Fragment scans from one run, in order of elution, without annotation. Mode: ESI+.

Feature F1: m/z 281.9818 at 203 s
m/z=137.086 abundance=156
m/z=149.039 abundance=115
m/z=151.051 abundance=78
m/z=180.036 abundance=1000
m/z=181.060 abundance=137
m/z=182.106 abundance=82
m/z=205.089 abundance=114
m/z=220.017 abundance=93
m/z=247.234 abundance=551
m/z=249.052 abundance=132
m/z=252.126 abundance=99
m/z=263.137 abundance=244
m/z=264.042 abundance=138
m/z=265.245 abundance=409

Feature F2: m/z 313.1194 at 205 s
m/z=109.071 abundance=652
m/z=123.083 abundance=735
m/z=136.940 abundance=643
m/z=172.175 abundance=805
m/z=177.132 abundance=629
m/z=187.962 abundance=646
m/z=225.115 abundance=449
m/z=238.807 abundance=444
m/z=276.023 abundance=831
m/z=277.241 abundance=1000
m/z=292.902 abundance=679
m/z=293.166 abundance=626
m/z=295.969 abundance=704
m/z=296.295 abundance=502

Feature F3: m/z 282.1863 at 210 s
m/z=121.054 abundance=158
m/z=135.059 abundance=134
m/z=153.104 abundance=129
m/z=163.106 abundance=180
m/z=177.096 abundance=143
m/z=179.975 abundance=1000
m/z=181.069 abundance=128
m/z=182.058 abundance=123
m/z=205.105 abundance=157
m/z=247.191 abundance=862
m/z=248.134 abundance=151
m/z=249.069 abundance=287
m/z=263.058 abundance=197
m/z=265.209 abundance=650

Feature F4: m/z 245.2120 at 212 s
m/z=102.084 abundance=103
m/z=120.137 abundance=814
m/z=167.081 abundance=159
m/z=169.022 abundance=95
m/z=183.042 abundance=1000
m/z=186.023 abundance=90
m/z=208.085 abundance=92
m/z=215.087 abundance=117
m/z=215.959 abundance=161
m/z=217.043 abundance=225
m/z=226.062 abundance=146
m/z=227.005 abundance=191
m/z=235.988 abundance=108
m/z=243.209 abundance=108

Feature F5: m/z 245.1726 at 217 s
m/z=101.996 abundance=149
m/z=120.080 abundance=1000
m/z=131.106 abundance=138
m/z=132.078 abundance=330
m/z=153.172 abundance=139
m/z=172.094 abundance=279
m/z=181.043 abundance=220
m/z=183.105 abundance=168
m/z=197.040 abundance=142
m/z=216.149 abundance=132
m/z=216.996 abundance=554
m/z=225.869 abundance=511
m/z=227.047 abundance=265
m/z=227.963 abundance=136

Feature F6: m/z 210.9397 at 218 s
m/z=121.108 abundance=354
m/z=150.897 abundance=182
m/z=167.005 abundance=368
m/z=168.865 abundance=94
m/z=175.178 abundance=335
m/z=178.896 abundance=94
m/z=183.022 abundance=530
m/z=190.810 abundance=129
m/z=190.992 abundance=130
m/z=191.151 abundance=321
m/z=191.772 abundance=164
m/z=193.209 abundance=1000
m/z=193.895 abundance=116
m/z=206.928 abundance=512

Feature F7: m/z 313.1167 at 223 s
m/z=163.088 abundance=261
m/z=169.077 abundance=358
m/z=177.044 abundance=646
m/z=253.946 abundance=450
m/z=257.171 abundance=443
m/z=266.987 abundance=340
m/z=277.115 abundance=492
m/z=278.168 abundance=570
m/z=284.094 abundance=351
m/z=293.008 abundance=802
m/z=293.154 abundance=314
m/z=294.184 abundance=400
m/z=294.985 abundance=431
m/z=295.989 abundance=1000

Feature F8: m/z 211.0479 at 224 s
m/z=130.959 abundance=401
m/z=135.928 abundance=225
m/z=151.021 abundance=469
m/z=162.959 abundance=198
m/z=166.085 abundance=283
m/z=166.991 abundance=216
m/z=169.053 abundance=197
m/z=172.959 abundance=346
m/z=178.084 abundance=559
m/z=181.083 abundance=319
m/z=183.182 abundance=1000
m/z=191.901 abundance=335
m/z=193.137 abundance=558
m/z=193.959 abundance=384

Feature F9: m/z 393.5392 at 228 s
m/z=134.039 abundance=213
m/z=157.049 abundance=317
m/z=211.167 abundance=600
m/z=267.086 abundance=457
m/z=268.125 abundance=1000
m/z=269.118 abundance=536
m/z=307.143 abundance=199
m/z=309.250 abundance=207
m/z=335.293 abundance=219
m/z=359.934 abundance=275
m/z=375.061 abundance=390
m/z=376.157 abundance=456
m/z=376.949 abundance=522
m/z=377.187 abundance=242

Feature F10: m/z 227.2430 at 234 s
m/z=125.053 abundance=33
m/z=131.022 abundance=34
m/z=151.051 abundance=103
m/z=163.878 abundance=72
m/z=167.075 abundance=1000
m/z=168.026 abundance=75
m/z=180.084 abundance=34
m/z=183.022 abundance=32
m/z=196.084 abundance=35
m/z=205.855 abundance=40
m/z=206.970 abundance=77
m/z=208.927 abundance=120
m/z=209.135 abundance=66
m/z=225.272 abundance=41

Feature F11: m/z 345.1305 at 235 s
m/z=169.071 abundance=135
m/z=283.007 abundance=39
m/z=283.297 abundance=43
m/z=284.962 abundance=41
m/z=307.119 abundance=207
m/z=308.075 abundance=74
m/z=309.060 abundance=37
m/z=313.052 abundance=1000
m/z=314.040 abundance=192
m/z=315.012 abundance=63
m/z=325.175 abundance=57
m/z=326.053 abundance=880
m/z=327.115 abundance=509
m/z=328.048 abundance=76

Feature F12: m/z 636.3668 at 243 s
m/z=509.678 abundance=74
m/z=562.834 abundance=77
m/z=572.645 abundance=66
m/z=573.082 abundance=90
m/z=574.029 abundance=113
m/z=575.626 abundance=93
m/z=576.462 abundance=70
m/z=589.713 abundance=63
m/z=600.843 abundance=1000
m/z=601.946 abundance=423
m/z=602.856 abundance=70
m/z=617.876 abundance=91
m/z=618.970 abundance=65
m/z=634.366 abundance=61

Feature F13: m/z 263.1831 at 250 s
m/z=123.031 abundance=93
m/z=149.197 abundance=90
m/z=154.970 abundance=99
m/z=155.835 abundance=100
m/z=163.037 abundance=99
m/z=207.959 abundance=117
m/z=216.930 abundance=224
m/z=219.052 abundance=105
m/z=229.053 abundance=183
m/z=233.231 abundance=142
m/z=242.812 abundance=133
m/z=243.130 abundance=378
m/z=245.056 abundance=1000
m/z=260.835 abundance=103

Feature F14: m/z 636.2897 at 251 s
m/z=561.910 abundance=434
m/z=563.018 abundance=374
m/z=571.845 abundance=390
m/z=574.096 abundance=458
m/z=577.905 abundance=525
m/z=587.553 abundance=415
m/z=596.861 abundance=396
m/z=598.997 abundance=872
m/z=599.739 abundance=378
m/z=600.863 abundance=1000
m/z=601.872 abundance=461
m/z=604.174 abundance=416
m/z=617.926 abundance=346
m/z=618.861 abundance=713

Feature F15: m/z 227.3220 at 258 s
m/z=114.024 abundance=276
m/z=148.018 abundance=116
m/z=154.116 abundance=177
m/z=165.132 abundance=111
m/z=167.054 abundance=1000
m/z=167.959 abundance=147
m/z=197.053 abundance=126
m/z=198.053 abundance=175
m/z=201.928 abundance=179
m/z=207.001 abundance=421
m/z=208.032 abundance=242
m/z=208.992 abundance=500
m/z=212.023 abundance=234
m/z=219.053 abundance=124

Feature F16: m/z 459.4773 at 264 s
m/z=133.032 abundance=428
m/z=175.010 abundance=171
m/z=177.049 abundance=1000
m/z=195.073 abundance=197
m/z=220.788 abundance=164
m/z=239.122 abundance=175
m/z=371.167 abundance=532
m/z=372.178 abundance=286
m/z=396.088 abundance=208
m/z=396.981 abundance=293
m/z=415.179 abundance=482
m/z=440.208 abundance=321
m/z=440.956 abundance=451
m/z=442.290 abundance=163

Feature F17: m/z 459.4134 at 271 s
m/z=132.959 abundance=516
m/z=177.069 abundance=1000
m/z=236.019 abundance=605
m/z=258.928 abundance=488
m/z=371.223 abundance=594
m/z=396.964 abundance=951
m/z=399.109 abundance=479
m/z=413.059 abundance=815
m/z=415.252 abundance=753
m/z=416.709 abundance=528
m/z=440.096 abundance=932
m/z=441.037 abundance=703
m/z=442.129 abundance=816
m/z=444.134 abundance=530

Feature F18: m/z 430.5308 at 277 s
m/z=259.035 abundance=210
m/z=370.061 abundance=497
m/z=371.932 abundance=350
m/z=384.020 abundance=195
m/z=386.084 abundance=318
m/z=393.975 abundance=441
m/z=395.027 abundance=522
m/z=395.900 abundance=273
m/z=411.026 abundance=242
m/z=411.867 abundance=198
m/z=412.181 abundance=550
m/z=413.206 abundance=201
m/z=415.154 abundance=1000
m/z=423.148 abundance=208

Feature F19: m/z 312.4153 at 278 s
m/z=145.018 abundance=115
m/z=171.053 abundance=86
m/z=177.026 abundance=1000
m/z=237.117 abundance=121
m/z=250.993 abundance=215
m/z=257.144 abundance=96
m/z=268.094 abundance=112
m/z=279.173 abundance=95
m/z=285.116 abundance=137
m/z=293.116 abundance=281
m/z=293.974 abundance=146
m/z=294.214 abundance=116
m/z=295.068 abundance=272
m/z=302.199 abundance=94

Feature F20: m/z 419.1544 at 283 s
m/z=182.937 abundance=35
m/z=217.050 abundance=37
m/z=219.082 abundance=38
m/z=249.080 abundance=736
m/z=250.108 abundance=107
m/z=295.082 abundance=22
m/z=355.136 abundance=61
m/z=367.144 abundance=25
m/z=369.049 abundance=29
m/z=387.080 abundance=76
m/z=388.180 abundance=22
m/z=389.085 abundance=37
m/z=401.113 abundance=1000
m/z=402.097 abundance=248

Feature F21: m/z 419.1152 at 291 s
m/z=217.011 abundance=68
m/z=221.118 abundance=95
m/z=249.064 abundance=1000
m/z=250.019 abundance=181
m/z=355.062 abundance=79
m/z=367.016 abundance=130
m/z=383.075 abundance=81
m/z=383.903 abundance=75
m/z=387.084 abundance=145
m/z=399.098 abundance=148
m/z=399.959 abundance=143
m/z=401.113 abundance=874
m/z=402.091 abundance=140
m/z=403.162 abundance=71

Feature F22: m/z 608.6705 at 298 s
m/z=422.029 abundance=98
m/z=460.118 abundance=87
m/z=467.793 abundance=74
m/z=545.052 abundance=167
m/z=547.336 abundance=88
m/z=547.908 abundance=81
m/z=570.861 abundance=228
m/z=572.965 abundance=90
m/z=574.025 abundance=190
m/z=584.397 abundance=118
m/z=590.107 abundance=87
m/z=591.223 abundance=1000
m/z=592.301 abundance=283
m/z=598.120 abundance=83

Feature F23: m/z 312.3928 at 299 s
m/z=117.111 abundance=166
m/z=143.016 abundance=240
m/z=145.030 abundance=1000
m/z=162.037 abundance=187
m/z=175.015 abundance=78
m/z=176.093 abundance=145
m/z=177.025 abundance=939
m/z=178.032 abundance=91
m/z=188.038 abundance=415
m/z=192.010 abundance=129
m/z=218.040 abundance=375
m/z=267.063 abundance=84
m/z=294.036 abundance=79
m/z=295.027 abundance=86

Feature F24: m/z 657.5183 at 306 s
m/z=487.084 abundance=64
m/z=504.088 abundance=81
m/z=593.945 abundance=66
m/z=595.176 abundance=84
m/z=619.920 abundance=203
m/z=621.128 abundance=232
m/z=622.146 abundance=161
m/z=623.110 abundance=67
m/z=625.023 abundance=64
m/z=638.206 abundance=125
m/z=639.104 abundance=1000
m/z=639.758 abundance=95
m/z=640.076 abundance=212
m/z=641.129 abundance=100

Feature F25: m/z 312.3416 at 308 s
m/z=121.042 abundance=263
m/z=136.988 abundance=344
m/z=145.038 abundance=1000
m/z=176.963 abundance=606
m/z=188.036 abundance=356
m/z=192.102 abundance=250
m/z=214.147 abundance=287
m/z=263.136 abundance=208
m/z=275.088 abundance=235
m/z=280.305 abundance=204
m/z=281.086 abundance=282
m/z=293.193 abundance=812
m/z=293.695 abundance=244
m/z=294.154 abundance=624

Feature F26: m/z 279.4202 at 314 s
m/z=147.928 abundance=42
m/z=163.033 abundance=64
m/z=193.116 abundance=42
m/z=207.972 abundance=117
m/z=217.120 abundance=46
m/z=219.049 abundance=130
m/z=234.967 abundance=478
m/z=246.971 abundance=1000
m/z=248.094 abundance=76
m/z=251.974 abundance=146
m/z=260.988 abundance=796
m/z=261.914 abundance=45
m/z=265.922 abundance=48
m/z=277.917 abundance=48

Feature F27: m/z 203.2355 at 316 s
m/z=118.977 abundance=370
m/z=133.146 abundance=429
m/z=144.047 abundance=1000
m/z=147.168 abundance=522
m/z=161.073 abundance=617
m/z=185.993 abundance=395

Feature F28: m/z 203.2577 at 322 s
m/z=119.011 abundance=128
m/z=130.084 abundance=257
m/z=132.988 abundance=133
m/z=143.992 abundance=1000
m/z=144.148 abundance=98
m/z=159.109 abundance=338
m/z=159.955 abundance=424
m/z=161.024 abundance=571
m/z=174.084 abundance=133
m/z=175.115 abundance=92
m/z=179.897 abundance=88
m/z=187.094 abundance=452
m/z=200.803 abundance=107

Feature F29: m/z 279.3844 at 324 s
m/z=179.961 abundance=111
m/z=195.053 abundance=109
m/z=195.991 abundance=125
m/z=207.991 abundance=190
m/z=218.913 abundance=99
m/z=231.163 abundance=158
m/z=234.838 abundance=107
m/z=246.927 abundance=115
m/z=248.018 abundance=155
m/z=250.117 abundance=91
m/z=251.073 abundance=99
m/z=260.053 abundance=207
m/z=260.979 abundance=1000
m/z=264.930 abundance=185

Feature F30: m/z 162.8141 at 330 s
m/z=105.090 abundance=119
m/z=106.888 abundance=34
m/z=119.039 abundance=1000
m/z=135.135 abundance=61

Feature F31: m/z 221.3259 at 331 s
m/z=107.111 abundance=31
m/z=109.131 abundance=56
m/z=119.102 abundance=73
m/z=121.151 abundance=27
m/z=133.116 abundance=100
m/z=135.083 abundance=30
m/z=147.108 abundance=69
m/z=151.120 abundance=28
m/z=161.167 abundance=234
m/z=163.128 abundance=1000
m/z=164.138 abundance=37
m/z=175.066 abundance=58
m/z=203.120 abundance=386

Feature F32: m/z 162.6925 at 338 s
m/z=119.121 abundance=1000
m/z=120.102 abundance=196
m/z=143.116 abundance=126
m/z=143.931 abundance=224
m/z=160.954 abundance=31

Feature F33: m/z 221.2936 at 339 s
m/z=107.117 abundance=33
m/z=109.070 abundance=51
m/z=111.058 abundance=40
m/z=119.054 abundance=119
m/z=133.152 abundance=92
m/z=147.080 abundance=65
m/z=161.125 abundance=233
m/z=163.128 abundance=1000
m/z=175.073 abundance=92
m/z=193.119 abundance=34
m/z=201.170 abundance=148
m/z=203.113 abundance=253
m/z=203.255 abundance=54
m/z=205.960 abundance=36

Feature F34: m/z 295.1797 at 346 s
m/z=100.995 abundance=544
m/z=207.109 abundance=505
m/z=210.116 abundance=374
m/z=211.005 abundance=410
m/z=215.027 abundance=318
m/z=246.026 abundance=479
m/z=249.068 abundance=1000
m/z=255.804 abundance=366
m/z=272.088 abundance=357
m/z=275.137 abundance=619
m/z=276.122 abundance=630
m/z=277.045 abundance=883
m/z=278.219 abundance=363
m/z=292.743 abundance=388

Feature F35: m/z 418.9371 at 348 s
m/z=177.049 abundance=269
m/z=191.055 abundance=294
m/z=249.073 abundance=541
m/z=348.058 abundance=338
m/z=357.244 abundance=234
m/z=359.141 abundance=608
m/z=379.935 abundance=265
m/z=383.852 abundance=336
m/z=387.122 abundance=383
m/z=399.008 abundance=275
m/z=399.204 abundance=378
m/z=400.135 abundance=631
m/z=401.066 abundance=1000
m/z=402.113 abundance=356

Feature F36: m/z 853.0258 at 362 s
m/z=380.317 abundance=27
m/z=398.333 abundance=239
m/z=399.347 abundance=53
m/z=560.376 abundance=34
m/z=706.430 abundance=1000
m/z=706.650 abundance=70
m/z=706.812 abundance=20
m/z=707.366 abundance=454
m/z=707.621 abundance=24
m/z=708.438 abundance=104

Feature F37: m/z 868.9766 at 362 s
m/z=380.322 abundance=62
m/z=381.266 abundance=34
m/z=398.336 abundance=730
m/z=399.323 abundance=177
m/z=560.372 abundance=49
m/z=706.412 abundance=987
m/z=707.419 abundance=524
m/z=708.400 abundance=83
m/z=722.368 abundance=1000
m/z=722.607 abundance=68
m/z=723.406 abundance=410
m/z=724.417 abundance=100

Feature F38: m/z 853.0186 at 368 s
m/z=380.298 abundance=30
m/z=398.302 abundance=220
m/z=399.346 abundance=48
m/z=560.263 abundance=22
m/z=561.318 abundance=25
m/z=706.409 abundance=1000
m/z=707.413 abundance=399
m/z=708.415 abundance=118

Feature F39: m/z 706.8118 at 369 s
m/z=380.345 abundance=125
m/z=398.328 abundance=464
m/z=399.328 abundance=124
m/z=560.327 abundance=1000
m/z=561.322 abundance=419
m/z=562.352 abundance=100

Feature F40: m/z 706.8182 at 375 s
m/z=366.286 abundance=37
m/z=367.295 abundance=21
m/z=380.272 abundance=59
m/z=381.293 abundance=23
m/z=398.317 abundance=391
m/z=399.316 abundance=82
m/z=560.335 abundance=1000
m/z=561.301 abundance=400
m/z=562.273 abundance=57

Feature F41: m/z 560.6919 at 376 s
m/z=366.355 abundance=65
m/z=380.320 abundance=167
m/z=398.328 abundance=1000
m/z=399.352 abundance=302
m/z=400.346 abundance=70
m/z=403.018 abundance=38
m/z=432.900 abundance=54
m/z=446.929 abundance=61
m/z=447.985 abundance=61
m/z=500.818 abundance=38
m/z=523.040 abundance=46
m/z=528.974 abundance=40
m/z=541.334 abundance=45
m/z=542.082 abundance=58

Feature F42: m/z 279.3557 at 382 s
m/z=180.053 abundance=1000
m/z=190.147 abundance=385
m/z=205.046 abundance=242
m/z=208.061 abundance=457
m/z=208.993 abundance=258
m/z=218.938 abundance=275
m/z=231.264 abundance=307
m/z=243.185 abundance=313
m/z=245.211 abundance=292
m/z=246.022 abundance=302
m/z=247.197 abundance=365
m/z=251.743 abundance=354
m/z=259.070 abundance=631
m/z=261.005 abundance=515

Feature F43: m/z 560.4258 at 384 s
m/z=366.341 abundance=62
m/z=380.295 abundance=221
m/z=384.368 abundance=63
m/z=398.287 abundance=1000
m/z=399.288 abundance=208
m/z=498.895 abundance=165
m/z=500.218 abundance=69
m/z=523.060 abundance=62
m/z=524.214 abundance=61
m/z=529.031 abundance=93
m/z=541.024 abundance=87
m/z=542.072 abundance=63
m/z=543.019 abundance=144
m/z=543.356 abundance=62

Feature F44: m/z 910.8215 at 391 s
m/z=380.341 abundance=54
m/z=398.312 abundance=113
m/z=399.355 abundance=47
m/z=706.407 abundance=263
m/z=707.401 abundance=144
m/z=708.373 abundance=41
m/z=748.420 abundance=54
m/z=764.438 abundance=1000
m/z=764.676 abundance=94
m/z=765.427 abundance=496
m/z=766.426 abundance=131
m/z=850.457 abundance=247
m/z=851.496 abundance=107
m/z=908.461 abundance=42

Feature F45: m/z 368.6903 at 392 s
m/z=304.005 abundance=21
m/z=323.059 abundance=22
m/z=325.008 abundance=1000
m/z=326.034 abundance=218
m/z=338.937 abundance=22
m/z=349.006 abundance=66
m/z=349.987 abundance=74
m/z=351.000 abundance=248
m/z=351.911 abundance=46
m/z=352.080 abundance=22

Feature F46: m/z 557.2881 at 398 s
m/z=496.960 abundance=45
m/z=513.060 abundance=34
m/z=525.027 abundance=958
m/z=526.004 abundance=922
m/z=527.004 abundance=233
m/z=527.984 abundance=31
m/z=528.999 abundance=136
m/z=530.019 abundance=43
m/z=539.016 abundance=420
m/z=540.025 abundance=146
m/z=541.081 abundance=32
m/z=541.952 abundance=1000
m/z=542.964 abundance=298
m/z=543.944 abundance=70

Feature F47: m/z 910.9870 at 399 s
m/z=380.313 abundance=56
m/z=398.312 abundance=441
m/z=399.347 abundance=111
m/z=602.302 abundance=61
m/z=748.426 abundance=789
m/z=748.602 abundance=65
m/z=749.419 abundance=446
m/z=750.464 abundance=126
m/z=764.432 abundance=1000
m/z=765.410 abundance=457
m/z=766.426 abundance=93
m/z=850.428 abundance=420
m/z=850.611 abundance=130
m/z=851.462 abundance=239

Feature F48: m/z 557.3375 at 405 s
m/z=497.030 abundance=51
m/z=497.985 abundance=40
m/z=523.958 abundance=32
m/z=524.997 abundance=854
m/z=525.985 abundance=941
m/z=526.956 abundance=221
m/z=527.963 abundance=44
m/z=529.026 abundance=142
m/z=538.974 abundance=427
m/z=539.998 abundance=147
m/z=541.002 abundance=38
m/z=541.973 abundance=1000
m/z=542.929 abundance=224
m/z=543.904 abundance=72

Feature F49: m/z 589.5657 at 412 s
m/z=181.121 abundance=124
m/z=209.075 abundance=222
m/z=268.087 abundance=105
m/z=293.267 abundance=27
m/z=294.087 abundance=84
m/z=322.111 abundance=1000
m/z=323.138 abundance=199
m/z=381.203 abundance=233
m/z=382.273 abundance=48
m/z=393.195 abundance=807
m/z=394.178 abundance=77
m/z=459.235 abundance=32
m/z=476.177 abundance=52
m/z=571.235 abundance=41

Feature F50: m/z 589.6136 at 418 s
m/z=181.117 abundance=114
m/z=209.058 abundance=245
m/z=268.135 abundance=107
m/z=294.147 abundance=87
m/z=322.138 abundance=1000
m/z=323.094 abundance=129
m/z=365.122 abundance=44
m/z=381.201 abundance=248
m/z=382.188 abundance=47
m/z=393.160 abundance=791
m/z=393.960 abundance=60
m/z=394.201 abundance=55
m/z=476.200 abundance=45
m/z=571.306 abundance=32

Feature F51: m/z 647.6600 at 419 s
m/z=500.335 abundance=57
m/z=557.345 abundance=302
m/z=558.277 abundance=89
m/z=575.294 abundance=79
m/z=585.322 abundance=232
m/z=601.329 abundance=162
m/z=603.250 abundance=1000
m/z=604.215 abundance=278
m/z=611.320 abundance=94
m/z=619.345 abundance=192
m/z=620.339 abundance=49
m/z=629.271 abundance=715
m/z=630.268 abundance=256
m/z=631.196 abundance=64

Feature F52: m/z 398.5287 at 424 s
m/z=118.991 abundance=571
m/z=121.047 abundance=371
m/z=126.081 abundance=282
m/z=133.134 abundance=341
m/z=157.204 abundance=596
m/z=159.056 abundance=448
m/z=171.096 abundance=823
m/z=196.147 abundance=320
m/z=197.057 abundance=302
m/z=212.207 abundance=287
m/z=327.223 abundance=1000
m/z=380.424 abundance=679
m/z=382.315 abundance=812
m/z=383.255 abundance=896

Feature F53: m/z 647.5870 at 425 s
m/z=557.227 abundance=300
m/z=558.216 abundance=84
m/z=575.313 abundance=64
m/z=585.312 abundance=195
m/z=601.321 abundance=192
m/z=602.289 abundance=49
m/z=603.271 abundance=1000
m/z=604.251 abundance=394
m/z=611.331 abundance=96
m/z=619.274 abundance=108
m/z=620.248 abundance=65
m/z=629.304 abundance=806
m/z=630.267 abundance=360
m/z=631.177 abundance=48

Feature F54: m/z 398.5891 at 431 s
m/z=143.073 abundance=300
m/z=147.089 abundance=291
m/z=159.067 abundance=255
m/z=211.094 abundance=244
m/z=253.120 abundance=484
m/z=327.220 abundance=448
m/z=332.099 abundance=1000
m/z=336.144 abundance=269
m/z=356.092 abundance=255
m/z=370.122 abundance=219
m/z=377.272 abundance=220
m/z=380.061 abundance=237
m/z=382.125 abundance=273
m/z=383.234 abundance=274

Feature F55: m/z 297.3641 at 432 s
m/z=109.126 abundance=28
m/z=121.153 abundance=30
m/z=125.044 abundance=31
m/z=135.076 abundance=31
m/z=153.044 abundance=53
m/z=155.066 abundance=120
m/z=167.030 abundance=33
m/z=191.075 abundance=126
m/z=209.084 abundance=32
m/z=219.112 abundance=172
m/z=247.125 abundance=95
m/z=265.147 abundance=165
m/z=279.166 abundance=1000
m/z=280.128 abundance=119

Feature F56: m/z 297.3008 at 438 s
m/z=109.118 abundance=98
m/z=137.087 abundance=102
m/z=153.055 abundance=125
m/z=155.078 abundance=151
m/z=167.082 abundance=97
m/z=189.089 abundance=102
m/z=193.060 abundance=186
m/z=207.120 abundance=119
m/z=217.132 abundance=107
m/z=219.144 abundance=151
m/z=263.146 abundance=243
m/z=265.174 abundance=153
m/z=279.151 abundance=1000
m/z=280.134 abundance=137

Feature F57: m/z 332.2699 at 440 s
m/z=203.045 abundance=277
m/z=284.293 abundance=120
m/z=286.080 abundance=110
m/z=287.093 abundance=259
m/z=301.093 abundance=454
m/z=302.132 abundance=104
m/z=310.089 abundance=608
m/z=312.222 abundance=123
m/z=313.196 abundance=594
m/z=314.200 abundance=1000
m/z=315.171 abundance=338
m/z=323.100 abundance=809
m/z=323.657 abundance=219
m/z=324.067 abundance=308

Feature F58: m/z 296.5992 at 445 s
m/z=109.089 abundance=99
m/z=121.076 abundance=92
m/z=153.063 abundance=120
m/z=154.989 abundance=133
m/z=167.065 abundance=141
m/z=189.097 abundance=117
m/z=193.066 abundance=183
m/z=207.117 abundance=168
m/z=219.125 abundance=103
m/z=263.137 abundance=107
m/z=265.146 abundance=187
m/z=277.130 abundance=132
m/z=278.204 abundance=108
m/z=279.189 abundance=1000

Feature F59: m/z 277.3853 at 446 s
m/z=135.064 abundance=1000
m/z=145.051 abundance=385
m/z=159.060 abundance=621
m/z=171.129 abundance=408
m/z=176.104 abundance=323
m/z=189.147 abundance=267
m/z=207.018 abundance=349
m/z=221.075 abundance=316
m/z=241.128 abundance=475
m/z=247.232 abundance=389
m/z=256.993 abundance=385
m/z=259.065 abundance=697
m/z=259.859 abundance=473
m/z=260.221 abundance=421

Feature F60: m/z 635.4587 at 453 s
m/z=322.164 abundance=24
m/z=421.234 abundance=83
m/z=571.975 abundance=26
m/z=573.829 abundance=23
m/z=575.019 abundance=21
m/z=576.010 abundance=23
m/z=597.924 abundance=29
m/z=602.976 abundance=173
m/z=603.990 abundance=67
m/z=607.297 abundance=23
m/z=616.119 abundance=24
m/z=617.316 abundance=1000
m/z=618.329 abundance=234
m/z=619.404 abundance=36

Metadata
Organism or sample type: Fungi
MS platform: amaZon X
Preparation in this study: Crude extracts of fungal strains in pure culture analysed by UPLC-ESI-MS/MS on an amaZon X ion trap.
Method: UPLC-ESI-MS/MS, amaZon X
Material: crude extract of pure fungal culture
Setting: root endosphere isolate
Title: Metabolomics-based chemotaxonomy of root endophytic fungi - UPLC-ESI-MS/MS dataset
